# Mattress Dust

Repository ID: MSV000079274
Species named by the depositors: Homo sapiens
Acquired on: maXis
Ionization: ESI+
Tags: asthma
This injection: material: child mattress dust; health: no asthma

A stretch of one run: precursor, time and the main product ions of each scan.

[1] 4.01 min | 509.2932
**short** 163.072 507.273
**tall** 509.294

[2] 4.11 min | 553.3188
**tall** 553.318

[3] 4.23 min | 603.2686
**short** 209.045 228.060 246.073 264.082 433.178
**medium** 227.059 416.170
**tall** 245.070 263.081 415.164

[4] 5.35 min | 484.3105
**short** 107.085 189.117 199.131 229.146 361.221
**medium** 197.118 216.131
**tall** 215.127

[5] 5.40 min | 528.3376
**short** 103.078 199.132 229.141 259.154 273.171 347.204 405.249
**medium** 197.117 216.131
**tall** 215.127

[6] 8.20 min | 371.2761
**short** 283.265 311.315 313.270 354.337 355.340
**medium** 310.310
**tall** 371.277

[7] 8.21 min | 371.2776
**short** 284.268 311.313 312.320 314.278 354.336 355.344
**medium** 283.263 313.274
**tall** 310.310 371.277

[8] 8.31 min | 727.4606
**tall** 727.461

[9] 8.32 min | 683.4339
**short** 305.256
**tall** 683.432

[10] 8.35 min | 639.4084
**short** 305.246
**tall** 639.409

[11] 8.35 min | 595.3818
**short** 305.250
**tall** 595.381

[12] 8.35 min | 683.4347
**short** 305.241
**tall** 683.433

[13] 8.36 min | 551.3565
**short** 465.251
**tall** 551.356

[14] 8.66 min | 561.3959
**tall** 561.396

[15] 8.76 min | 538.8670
**medium** 144.078 166.087 188.102 289.156 333.189 340.320 371.237 377.211
**tall** 133.085 177.113

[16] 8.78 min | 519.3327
**short** 133.086 162.989 166.090 177.113 333.187 375.193 377.218 516.325
**medium** 517.374
**tall** 519.333

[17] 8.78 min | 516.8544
**medium** 155.098 166.094 188.099 289.167 331.178 377.216
**tall** 133.085 144.075 177.112 333.190

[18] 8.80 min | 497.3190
**short** 177.109 188.100 309.190 333.186 375.201 377.213 494.309
**medium** 133.086 144.079
**tall** 497.318

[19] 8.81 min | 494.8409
**medium** 144.075 175.097 221.137 289.161 377.215 419.227 427.218
**tall** 133.086 177.111 333.185

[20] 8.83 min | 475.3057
**short** 144.076 166.089 188.101 333.187 375.203 377.207 457.317 472.292 473.339
**tall** 475.304

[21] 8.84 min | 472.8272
**medium** 289.160 375.197
**tall** 133.085 144.075 166.088 177.112 333.188 377.216

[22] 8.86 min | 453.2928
**short** 289.162 333.189 437.238
**medium** 133.084 450.784
**tall** 453.293

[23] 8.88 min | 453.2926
**short** 144.078 289.163 333.189 375.199 450.785
**tall** 453.291

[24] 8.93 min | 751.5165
**short** 751.675
**tall** 751.515

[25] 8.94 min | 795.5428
**tall** 795.541

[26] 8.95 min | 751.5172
**tall** 751.517

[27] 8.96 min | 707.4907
**tall** 707.491

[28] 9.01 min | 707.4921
**tall** 707.491

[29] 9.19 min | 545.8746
**medium** 178.119 377.213 421.230
**tall** 133.085 144.074 166.088 177.110 323.256 333.186

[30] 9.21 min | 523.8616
**medium** 124.083 144.077 166.092 243.121 289.162 333.190 377.221 413.288
**tall** 133.085 177.112

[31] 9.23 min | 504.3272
**short** 133.086 144.077 177.112 289.163 333.185 377.217 481.266 501.316 501.813
**tall** 504.326

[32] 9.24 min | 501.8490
**medium** 375.202 421.241 427.312
**tall** 133.086 144.077 166.091 177.112 221.138 333.190 377.218

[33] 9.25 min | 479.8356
**medium** 144.075 188.099 199.091 287.141 289.164 333.188 377.216 421.231
**tall** 133.086 177.111

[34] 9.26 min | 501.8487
**medium** 144.075 166.096 289.164 333.186 457.320 499.365
**tall** 133.086 177.111

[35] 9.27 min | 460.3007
**short** 133.090 375.198 437.233 457.287
**medium** 177.109
**tall** 460.299

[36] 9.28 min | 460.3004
**short** 102.065 133.083 166.087 333.191 377.214 421.243 437.247 458.306
**medium** 144.075
**tall** 460.298

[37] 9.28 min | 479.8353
**medium** 102.066 166.090 221.135 333.187 375.200 377.214
**tall** 133.086 144.075 177.110

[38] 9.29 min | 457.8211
**medium** 133.088 144.078 166.086 188.099
**tall** 177.112 333.183 377.216 437.240

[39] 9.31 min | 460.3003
**short** 133.087 177.111 289.165 377.213
**medium** 144.075 333.187
**tall** 460.300

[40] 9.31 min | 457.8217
**medium** 188.104 221.139 377.214 437.224
**tall** 133.088 144.078 177.109 333.195

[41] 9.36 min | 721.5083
**tall** 721.504

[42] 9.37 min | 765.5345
**tall** 765.536

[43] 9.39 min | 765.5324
**tall** 765.533

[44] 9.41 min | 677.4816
**tall** 677.480

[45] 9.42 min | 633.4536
**tall** 633.455

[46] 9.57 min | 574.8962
**medium** 289.162 399.265 421.249
**tall** 133.085 144.077 166.091 177.109 377.211 378.221

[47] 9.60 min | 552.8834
**medium** 144.078 166.092 289.161 377.216
**tall** 102.069 133.087 177.113 333.190 421.244

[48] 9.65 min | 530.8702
**medium** 144.078 166.088 188.103 210.115 221.141 333.187 377.219 421.246 525.292
**tall** 133.086

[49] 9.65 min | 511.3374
**short** 133.088 144.077 166.093 177.113 289.166 333.186 334.195 419.219 508.828
**tall** 511.337

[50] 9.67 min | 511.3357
**short** 133.087 144.079 166.086 188.105 333.193 481.261 508.819
**medium** 177.113 221.139
**tall** 511.336

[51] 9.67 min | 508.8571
**medium** 166.090 289.158
**tall** 133.086 144.078 177.112 333.182 377.218 421.239

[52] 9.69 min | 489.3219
**short** 166.088 177.110 221.141 289.162 333.190 427.315
**medium** 133.088 144.074 481.262
**tall** 489.321

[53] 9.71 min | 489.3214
**short** 133.087 144.078 166.089 481.264
**tall** 489.322

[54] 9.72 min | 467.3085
**short** 144.074 177.114 333.192 377.211 437.231
**tall** 467.308

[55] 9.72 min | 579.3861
**short** 306.247 309.284
**tall** 579.387

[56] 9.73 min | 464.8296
**tall** 133.086 144.076 177.113 289.160 333.189 437.236

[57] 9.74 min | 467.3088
**short** 177.110 377.205 437.232 464.294
**tall** 467.308

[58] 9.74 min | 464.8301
**tall** 133.086 144.077 177.110 333.188

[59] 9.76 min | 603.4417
**tall** 603.443

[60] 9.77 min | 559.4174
**short** 309.283
**tall** 559.416

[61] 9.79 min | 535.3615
**short** 309.280
**tall** 535.361

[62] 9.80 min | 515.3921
**short** 309.286
**tall** 515.392

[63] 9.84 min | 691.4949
**short** 177.116
**tall** 691.494

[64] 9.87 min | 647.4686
**tall** 647.469

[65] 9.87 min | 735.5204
**tall** 735.520

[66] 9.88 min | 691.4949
**tall** 691.495

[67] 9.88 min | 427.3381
**short** 339.327
**tall** 427.338

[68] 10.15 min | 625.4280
**short** 307.266 308.266 309.269 345.191
**tall** 625.429

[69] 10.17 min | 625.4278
**short** 307.261 308.264 345.190
**tall** 625.430

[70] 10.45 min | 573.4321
**short** 573.342
**tall** 573.433

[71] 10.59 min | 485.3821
**short** 483.319
**tall** 485.380

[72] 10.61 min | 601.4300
**short** 283.266 284.265 285.267 599.453
**tall** 601.429

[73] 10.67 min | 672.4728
**short** 309.281 310.286
**tall** 672.473

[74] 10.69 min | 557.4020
**short** 301.154 555.444
**tall** 557.401

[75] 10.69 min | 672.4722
**medium** 672.472
**tall** 671.471

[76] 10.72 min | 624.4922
**medium** 310.282
**tall** 309.279

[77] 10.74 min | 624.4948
**medium** 310.281
**tall** 309.279

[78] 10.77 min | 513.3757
**short** 511.382
**tall** 513.376

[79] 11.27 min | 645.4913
**tall** 645.491

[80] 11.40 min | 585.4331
**short** 301.162 583.414
**tall** 585.434

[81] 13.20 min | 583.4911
**short** 581.475
**tall** 583.491
